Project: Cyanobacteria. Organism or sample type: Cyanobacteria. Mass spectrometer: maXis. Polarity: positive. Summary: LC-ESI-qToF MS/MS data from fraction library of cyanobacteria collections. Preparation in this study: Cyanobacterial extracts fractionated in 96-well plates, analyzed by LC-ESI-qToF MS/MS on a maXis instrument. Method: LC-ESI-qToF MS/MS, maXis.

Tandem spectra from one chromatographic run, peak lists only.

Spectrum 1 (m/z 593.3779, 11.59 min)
mz <- c(162.0441, 173.0755, 217.0986, 226.9573, 231.1829, 235.1270, 282.3143, 286.3123, 313.2715, 316.1723, 321.8627, 333.2324, 386.1785, 391.3184, 392.8827, 415.3022, 423.3215, 430.9143, 442.8590, 453.8608, 456.3358, 457.2885, 463.1242, 492.5436, 510.5796, 521.4602, 526.2974, 550.5944, 551.5891, 559.1204, 563.3633, 586.0560, 590.6073, 591.3043, 591.3421, 591.4072)
intensity <- c(5152, 4747, 4041, 4141, 4847, 5051, 4141, 4747, 5051, 4242, 5152, 4041, 4546, 4141, 8891, 5556, 4242, 4242, 4041, 4847, 4646, 4646, 4242, 9999, 4041, 5958, 5453, 9293, 4141, 4141, 5355, 4242, 6061, 4141, 8283, 4445)

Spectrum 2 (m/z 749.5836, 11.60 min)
mz <- c(107.0838, 169.1008, 177.1146, 185.0378, 203.0551, 211.2047, 226.9494, 251.1990, 254.2740, 261.0651, 285.2409, 299.1681, 315.2001, 359.2178, 362.9311, 447.8973, 469.2757, 470.2788, 474.1134, 474.9326, 499.3290, 515.8814, 521.3041, 521.3513, 522.3078, 561.3013, 595.3277, 610.8976, 672.7435, 683.4385, 696.2705, 702.5121, 733.5070, 746.8427, 747.5351, 747.8528)
intensity <- c(1028, 1119, 1210, 1096, 1119, 1142, 1028, 1187, 1210, 1393, 2124, 1119, 1713, 1096, 1530, 1096, 9999, 3357, 1165, 1347, 1461, 1575, 4112, 1324, 2512, 1005, 1279, 1096, 1028, 1347, 1050, 1119, 1028, 2444, 1804, 2534)

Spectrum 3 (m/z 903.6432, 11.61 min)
mz <- c(226.9492, 460.2195, 469.3375, 470.2849, 492.2519, 493.2557, 494.5644, 503.2427, 505.2240, 517.2427, 519.2360, 520.2435, 521.2524, 522.2573, 523.2545, 547.2705, 548.2742, 565.2440, 575.2585, 591.2482, 594.2745, 606.2840, 607.2866, 609.2304, 609.2731, 625.2690, 626.2619, 635.2789, 636.3003, 702.8680, 703.3500, 704.3509, 885.5517, 886.5509, 887.5613, 901.6102)
intensity <- c(4774, 4442, 1359, 1127, 2653, 2486, 1492, 1342, 1442, 1425, 2718, 9999, 3314, 1740, 1591, 2088, 2570, 1774, 1856, 1260, 1526, 6300, 2403, 1890, 1226, 3283, 1144, 2835, 1226, 1807, 1425, 1708, 1691, 1674, 1326, 1459)

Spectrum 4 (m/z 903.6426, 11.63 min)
mz <- c(226.9554, 430.9123, 460.2271, 461.2237, 487.2171, 492.2511, 493.2580, 505.2216, 506.2242, 515.2458, 519.2387, 520.2482, 521.2493, 522.2529, 533.2548, 538.2523, 547.2731, 548.2814, 565.2445, 574.2585, 575.2645, 592.2657, 593.2732, 606.2826, 607.2833, 608.2833, 625.2695, 635.2839, 636.2885, 702.8548, 703.3377, 800.5419, 839.5014, 840.6551, 885.5492, 886.5560)
intensity <- c(2058, 1243, 3456, 2470, 1112, 4722, 2704, 2911, 1992, 1734, 2174, 8898, 4231, 1204, 1190, 1630, 1837, 1488, 1475, 1307, 1112, 1540, 2083, 9999, 2510, 1204, 1139, 4140, 1591, 1488, 2393, 1112, 1216, 1462, 1488, 2083)

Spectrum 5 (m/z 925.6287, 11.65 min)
mz <- c(88.9144, 226.9523, 243.9362, 285.1717, 309.2012, 320.2187, 321.2379, 355.1480, 381.3286, 394.2285, 417.2384, 494.5664, 495.5666, 522.2598, 522.5992, 538.2380, 542.2204, 555.1901, 583.8776, 584.2984, 597.2469, 605.2243, 628.2634, 719.8592, 777.6703, 799.6626, 837.6260, 840.6466, 857.5845, 920.5513, 921.5691, 922.0106, 923.0161, 923.7137, 923.7869, 925.6380)
intensity <- c(835, 1809, 800, 939, 922, 800, 817, 887, 817, 870, 835, 2556, 1531, 887, 1461, 956, 1634, 1269, 1305, 852, 991, 817, 1600, 974, 1026, 887, 817, 904, 835, 817, 1183, 9999, 3200, 922, 1843, 852)

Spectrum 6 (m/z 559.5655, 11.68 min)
mz <- c(109.1050, 156.9997, 158.9556, 173.1144, 204.1016, 211.1061, 217.1072, 226.9534, 254.2832, 283.3163, 289.1542, 294.3103, 323.1955, 347.1234, 352.8919, 353.1931, 391.2589, 425.1491, 426.0482, 430.9113, 445.3286, 457.2650, 469.9364, 484.3326, 494.3383, 514.4805, 515.3169, 542.5078, 545.3109, 545.4643, 552.4580, 555.9012, 557.3193, 557.4413)
intensity <- c(9999, 7760, 8616, 7239, 6897, 6550, 6550, 7412, 9137, 7586, 9478, 8790, 8790, 8275, 6897, 7927, 6377, 8275, 6035, 9652, 6550, 7065, 6724, 6897, 7412, 9137, 7586, 7760, 7412, 6897, 6897, 7412, 8275, 8448)

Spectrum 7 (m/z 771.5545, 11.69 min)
mz <- c(108.0794, 151.1458, 158.9614, 200.9440, 219.0968, 226.9516, 233.2234, 265.9721, 270.9749, 294.9343, 295.1815, 304.2280, 320.9028, 362.9232, 392.8271, 430.9143, 453.2797, 455.3793, 494.5641, 498.9028, 500.1647, 513.4158, 525.4435, 540.5998, 566.8859, 594.8318, 607.0909, 631.9493, 634.8814, 634.9394, 702.8593, 706.5980, 714.4395, 767.5995, 768.0297, 768.1730)
intensity <- c(1301, 1020, 2652, 1071, 1301, 9999, 1301, 1071, 1071, 1250, 1020, 1097, 1173, 2168, 1658, 2882, 1045, 1173, 1123, 4056, 1224, 1045, 1020, 1377, 1836, 1123, 1020, 1020, 2041, 1020, 1582, 1785, 1275, 1045, 1123, 1097)

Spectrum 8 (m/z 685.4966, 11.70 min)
mz <- c(122.0959, 158.9690, 165.0188, 179.1010, 214.1531, 226.9506, 242.9165, 243.9380, 269.0965, 270.3123, 275.1035, 282.2760, 286.0967, 311.1852, 313.2950, 316.1722, 325.9778, 413.0099, 418.3654, 421.2072, 440.1536, 449.9096, 463.3468, 525.2933, 535.9555, 545.7761, 599.3252, 601.2706, 607.4019, 616.3917, 643.4474, 663.8588, 672.0001, 683.4310, 683.6988, 683.9572)
intensity <- c(600, 657, 714, 628, 743, 2028, 628, 686, 628, 600, 600, 743, 657, 571, 571, 557, 686, 657, 585, 643, 614, 657, 571, 628, 614, 672, 585, 643, 657, 714, 571, 686, 628, 9999, 757, 757)

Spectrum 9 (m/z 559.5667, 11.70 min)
mz <- c(100.9591, 110.1031, 130.1583, 130.9860, 135.0043, 143.0564, 197.0757, 203.1306, 218.9262, 276.0120, 285.9352, 289.9095, 357.1461, 361.2647, 369.2551, 375.1714, 407.2670, 421.1215, 423.2693, 428.2983, 446.9093, 458.2719, 471.1756, 471.3873, 488.8675, 499.2353, 515.3533, 522.8060, 534.3075, 540.5493, 552.0281, 557.3386, 557.4392)
intensity <- c(5975, 7532, 6494, 5065, 6755, 5326, 5195, 6625, 5195, 6103, 5714, 4934, 6494, 5584, 5195, 5453, 5845, 6625, 4804, 5584, 4934, 6103, 5453, 5453, 4804, 5584, 5065, 7140, 5326, 5453, 4804, 6364, 9999)

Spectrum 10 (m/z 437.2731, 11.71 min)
mz <- c(107.9649, 112.9443, 127.1204, 129.9858, 145.0987, 184.8930, 189.1013, 252.8764, 315.1540, 316.1722, 334.1301, 368.1356, 369.1863, 369.2934, 371.1621, 391.2435, 393.2022, 395.3676, 434.1814, 434.7491, 435.2415, 435.2765, 435.3696)
intensity <- c(5572, 7283, 7283, 7427, 5000, 5286, 6283, 9999, 5141, 7283, 5427, 5141, 6283, 5000, 4855, 5286, 6144, 6283, 7427, 6710, 4855, 8282, 5999)

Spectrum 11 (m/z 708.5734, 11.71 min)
mz <- c(129.9836, 150.1323, 199.9299, 205.0410, 226.9526, 241.1241, 265.1060, 300.9648, 307.1961, 315.2352, 354.3799, 371.1588, 383.1411, 404.9130, 405.1934, 434.9503, 439.1354, 439.1984, 440.2024, 495.2629, 496.2721, 497.2744, 498.2816, 515.8901, 516.1297, 551.3239, 552.3275, 607.3903, 608.4036, 609.3999, 639.4033, 663.4537, 664.4525, 665.4652, 705.1461, 706.1769)
intensity <- c(729, 760, 697, 729, 2092, 697, 840, 697, 856, 776, 919, 745, 1300, 776, 697, 760, 713, 2013, 1141, 9999, 3535, 745, 856, 729, 919, 4057, 2505, 951, 1759, 1332, 760, 7382, 5991, 1141, 856, 871)

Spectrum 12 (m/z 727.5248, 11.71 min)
mz <- c(136.1211, 156.9998, 158.9622, 226.9501, 230.9771, 252.8796, 293.1782, 294.9390, 349.1844, 372.1647, 593.8231, 596.9891, 657.3682, 685.4348, 685.5660, 686.4382, 687.4435, 688.4359, 723.5270, 725.5230)
intensity <- c(208, 236, 232, 355, 220, 228, 204, 343, 204, 208, 204, 228, 204, 9999, 220, 4890, 1618, 783, 290, 722)
